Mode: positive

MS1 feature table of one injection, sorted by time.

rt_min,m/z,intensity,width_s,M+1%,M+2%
1.38,129.037,1.1e1,4,-,-
1.40,535.058,4.7e0,4,-,-
1.40,119.048,6.1e0,3,-,-
1.41,128.959,2.4e1,2,-,-
1.42,139.032,1.6e1,6,-,-
1.43,111.033,1.8e1,4,-,-
1.43,134.033,8.1e0,3,-,-
1.44,179.048,4.4e1,4,-,-
1.45,301.993,1.3e1,4,-,-
1.46,130.966,2.0e1,4,-,-
1.46,118.086,1.6e1,3,-,-
1.47,179.054,7.3e1,4,-,-
1.47,428.010,1.1e1,4,-,-
1.48,113.024,6.5e1,4,-,-
1.48,189.057,5.1e0,4,-,-
1.49,322.085,5.7e1,4,-,-
1.49,147.083,1.7e1,3,-,-
1.50,111.012,7.7e1,3,-,-
1.50,256.144,2.1e1,5,-,-
1.53,101.050,1.2e1,5,-,-
1.54,113.966,2.4e1,7,-,-
1.54,115.049,3.0e0,3,-,-
1.56,344.927,1.3e1,6,-,-
1.56,135.941,4.5e0,5,-,-
1.58,130.051,8.1e1,5,-,-
1.58,114.972,1.8e1,5,-,-
1.58,102.096,7.1e0,6,-,-
1.58,119.055,6.1e0,5,-,-
1.59,164.083,7.1e0,4,-,-
1.61,160.108,8.7e0,5,-,-
1.62,114.978,1.1e1,6,-,-
1.63,113.959,1.4e1,6,-,-
1.66,158.964,8.1e1,11,-,-
1.66,643.158,1.6e1,3,-,-
1.66,332.114,8.3e0,5,-,-
1.67,113.965,1.9e1,3,-,-
1.67,121.063,1.7e1,5,-,-
1.67,107.959,5.1e0,4,-,-
1.68,138.991,9.0e0,4,-,-
1.68,146.949,4.1e0,6,-,-
1.68,233.969,3.0e0,4,-,-
1.69,128.956,2.7e1,3,-,-
1.69,163.947,6.1e0,2,-,-
1.70,308.065,1.3e1,4,-,-
1.71,157.022,1.3e1,7,-,-
1.73,148.059,1.7e1,4,-,-
1.73,102.089,7.1e0,9,-,-
1.73,139.006,1.8e1,3,-,-
1.73,127.033,5.1e0,4,-,-
1.73,323.622,4.1e0,4,-,-
1.75,130.973,4.9e1,7,-,-
1.78,135.954,7.4e0,6,-,-
1.79,118.947,1.1e1,5,-,-
1.79,156.963,1.1e1,4,-,-
1.79,151.961,5.1e0,4,-,-
1.81,101.047,9.1e0,4,-,-
1.82,128.949,2.0e1,3,-,-
1.83,114.968,1.7e1,7,-,-
1.85,172.007,8.1e0,3,-,-
1.87,137.087,1.7e1,2,-,-
1.88,308.077,5.6e1,6,-,-
1.89,113.967,3.2e1,8,-,-
1.89,175.098,1.2e1,3,-,-
1.89,270.915,6.1e0,5,-,-
1.89,187.958,5.1e0,3,-,-
1.90,117.929,3.0e0,7,-,-
1.91,223.038,6.1e0,3,-,-
1.94,321.109,4.1e0,4,-,-
1.97,139.020,1.7e1,3,-,-
1.97,322.067,6.6e0,4,-,-
2.00,156.976,7.4e0,4,-,-
2.00,148.070,6.4e0,5,-,-
2.01,649.226,3.6e1,3,-,-
2.01,307.088,3.1e1,5,-,-
2.01,149.951,7.4e0,6,-,-
2.05,112.953,7.1e0,5,-,-
2.06,113.965,3.4e1,2,-,-
2.06,128.955,2.1e1,4,-,-
2.06,117.944,9.1e0,3,-,-
2.09,101.049,1.5e1,3,-,-
2.10,202.955,1.9e1,5,-,-
2.10,322.075,1.0e1,3,-,-
2.11,114.978,1.2e1,7,-,-
2.13,234.932,6.1e0,5,-,-
2.13,148.056,6.1e0,5,-,-
2.15,171.036,4.7e1,4,-,-
2.16,111.025,3.6e1,16,-,-
2.16,171.998,1.1e1,5,-,-
2.16,201.963,8.1e0,2,-,-
2.17,145.044,1.1e1,4,-,-
2.17,115.963,5.1e0,6,-,-
2.18,299.055,4.1e0,6,-,-
2.21,113.966,4.0e1,6,-,-
2.21,156.970,1.3e1,5,-,-
2.23,143.970,1.3e1,3,-,-
2.24,186.953,4.2e1,7,-,-
2.24,101.046,1.1e1,5,-,-
2.27,145.937,1.4e1,5,-,-
2.27,166.101,5.1e0,4,-,-
2.29,158.013,2.3e1,4,-,-
2.33,141.959,5.9e1,3,-,-
2.33,149.957,1.5e1,6,-,-
2.34,110.019,1.4e1,6,-,-
2.34,112.964,7.6e0,7,-,-
2.35,268.985,5.1e0,3,-,-
2.37,314.169,1.8e1,5,-,-
2.38,102.013,1.0e1,4,-,-
2.38,111.024,4.5e1,6,-,-
2.38,145.970,6.7e0,6,-,-
2.38,100.504,4.1e0,5,-,-
2.40,101.054,1.0e1,5,-,-
2.42,113.965,3.4e1,16,-,-
2.42,157.998,2.0e1,4,-,-
2.42,182.984,2.0e1,4,-,-
2.42,130.005,1.0e1,4,-,-
2.42,145.926,8.1e0,4,-,-
2.44,141.004,4.3e0,4,-,-
2.45,114.978,1.3e1,3,-,-
2.47,171.993,1.3e1,7,-,-
2.49,129.048,1.3e1,4,-,-
2.49,258.904,6.1e0,4,-,-
2.49,143.959,1.2e1,4,-,-
2.49,322.129,6.1e0,4,-,-
2.50,158.003,3.6e1,5,-,-
2.50,202.947,1.5e1,5,-,-
2.51,111.025,3.3e1,4,-,-
2.52,112.964,6.1e0,4,-,-
2.53,130.971,6.7e1,14,-,-
2.55,157.027,8.1e0,6,-,-
2.55,100.505,8.1e0,4,-,-
2.56,453.186,1.4e1,5,-,-
2.57,236.934,1.3e1,4,-,-
2.59,186.961,4.5e1,6,-,-
2.60,435.168,1.7e1,4,-,-
2.62,202.948,1.3e1,5,-,-
2.63,156.958,9.1e0,3,-,-
2.63,101.040,7.1e0,4,-,-
2.64,102.087,8.1e0,4,-,-
2.65,308.089,2.5e1,5,-,-
2.65,157.036,1.0e1,4,-,-
2.65,112.026,9.6e0,5,-,-
2.66,142.970,8.1e0,4,-,-
2.66,143.043,5.0e0,9,-,-
2.67,355.095,5.0e1,4,-,-
2.68,147.050,8.1e0,3,-,-
2.68,142.964,6.1e0,7,-,-
2.69,171.993,1.3e1,4,-,-
2.69,100.512,1.2e1,9,-,-
2.70,149.038,4.1e0,4,-,-
2.71,149.948,1.2e1,6,-,-
2.71,208.959,5.1e0,5,-,-
2.72,141.961,6.0e1,5,-,-
2.73,141.006,4.1e0,3,-,-
2.75,149.976,6.1e0,4,-,-
2.76,139.028,1.8e1,5,-,-
2.77,129.043,9.1e0,4,-,-
2.77,119.062,4.2e0,6,-,-
2.80,186.957,4.1e1,4,-,-
2.81,145.930,7.1e0,5,-,-
2.81,199.986,5.5e0,5,-,-
2.82,110.017,1.7e1,10,-,-
2.83,171.989,9.1e0,3,-,-
2.84,156.972,1.4e1,6,-,-
2.84,130.004,1.0e1,5,-,-
2.86,249.040,1.1e1,4,-,-
2.86,157.041,9.1e0,4,-,-
2.87,139.022,2.3e1,3,-,-
2.87,169.982,1.5e1,3,-,-
2.88,112.962,8.5e0,6,-,-
2.91,165.050,9.1e0,6,-,-
2.92,129.034,7.1e0,3,-,-
2.93,113.978,2.3e1,6,-,-
2.93,112.015,1.4e1,8,-,-
2.93,145.951,1.0e1,5,-,-
2.96,139.028,1.3e1,4,-,-
2.96,129.044,9.1e0,11,-,-
2.97,186.960,5.0e1,9,-,-
2.97,142.961,7.9e0,7,-,-
2.99,319.161,1.1e1,3,-,-
3.00,113.965,3.4e1,4,-,-
3.00,169.975,1.1e1,3,-,-
3.00,165.065,5.6e0,4,-,-
3.00,119.063,5.1e0,6,-,-
3.02,130.968,7.4e1,11,-,-
3.04,145.926,7.1e0,5,-,-
3.05,111.977,8.3e0,5,-,-
3.07,145.931,8.1e0,6,-,-
3.08,113.966,3.8e1,3,-,-
3.09,130.972,7.1e1,11,-,-
3.09,139.023,1.9e1,3,-,-
3.12,175.050,1.0e1,3,-,-
3.13,110.017,2.0e1,4,-,-
3.13,143.955,1.1e1,4,-,-
3.14,111.025,5.6e1,8,-,-
3.15,159.961,1.1e1,5,-,-
3.16,119.049,7.5e0,4,-,-
3.18,141.964,5.5e1,5,-,-
3.20,102.018,1.3e1,5,-,-
3.20,112.016,1.7e1,7,-,-
3.22,156.970,1.1e1,2,-,-
